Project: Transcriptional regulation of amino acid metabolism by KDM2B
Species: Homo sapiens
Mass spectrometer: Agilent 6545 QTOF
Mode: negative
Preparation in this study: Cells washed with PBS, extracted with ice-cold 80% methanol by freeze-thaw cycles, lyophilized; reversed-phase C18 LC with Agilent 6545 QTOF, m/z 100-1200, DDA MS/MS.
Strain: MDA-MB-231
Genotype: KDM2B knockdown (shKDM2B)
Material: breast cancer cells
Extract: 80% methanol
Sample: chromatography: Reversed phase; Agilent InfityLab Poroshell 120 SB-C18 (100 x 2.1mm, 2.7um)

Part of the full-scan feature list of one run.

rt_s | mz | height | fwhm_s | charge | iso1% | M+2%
875 | 619.020 | 1.4e5 | 76 | - | - | -
875 | 301.202 | 1.2e5 | 5 | 1 | 18 | -
875 | 643.043 | 7.5e4 | 85 | 1 | 23 | -
875 | 675.050 | 6.3e4 | 63 | - | - | -
875 | 759.030 | 3.6e4 | 10 | - | - | -
875 | 507.007 | 8.2e4 | 37 | 1 | 20 | 78
875 | 647.056 | 7.0e4 | 11 | - | - | -
875 | 361.010 | 5.3e4 | 36 | - | - | -
875 | 384.992 | 4.7e4 | 6 | - | - | -
876 | 341.179 | 2.0e5 | 7 | - | - | -
876 | 179.014 | 2.0e5 | 111 | - | - | -
876 | 488.999 | 7.2e4 | 10 | - | - | -
876 | 481.031 | 6.9e4 | 6 | - | - | -
876 | 255.196 | 4.2e4 | 5 | - | - | -
876 | 729.017 | 3.8e4 | 20 | - | - | -
876 | 577.013 | 7.7e4 | 41 | - | - | -
876 | 370.995 | 5.2e4 | 13 | - | - | -
876 | 667.022 | 3.4e4 | 10 | - | - | -
877 | 581.023 | 1.1e5 | 91 | 1 | 21 | -
877 | 575.016 | 7.5e4 | 36 | - | - | -
877 | 545.006 | 7.2e4 | 5 | - | - | -
877 | 432.992 | 7.2e4 | 10 | - | - | -
877 | 394.296 | 5.0e4 | 4 | - | - | -
877 | 464.302 | 4.3e4 | 4 | - | - | -
877 | 342.183 | 4.0e4 | 7 | - | - | -
878 | 315.181 | 5.7e4 | 6 | - | - | -
878 | 416.998 | 7.4e4 | 32 | - | - | -
878 | 282.981 | 7.3e4 | 4 | - | - | -
878 | 540.992 | 6.9e4 | 16 | - | - | -
878 | 509.024 | 6.6e4 | 9 | - | - | -
878 | 381.018 | 5.5e4 | 39 | - | - | -
878 | 622.995 | 4.3e4 | 8 | - | - | -
878 | 377.004 | 3.5e4 | 5 | - | - | -
879 | 565.012 | 9.7e4 | 6 | - | - | -
879 | 311.223 | 5.2e4 | 8 | - | - | -
879 | 396.991 | 4.8e4 | 9 | - | - | -
879 | 627.049 | 4.8e4 | 19 | - | - | -
880 | 479.014 | 6.4e4 | 7 | - | - | -
880 | 458.989 | 4.9e4 | 21 | - | - | -
880 | 677.046 | 4.7e4 | 64 | - | - | -
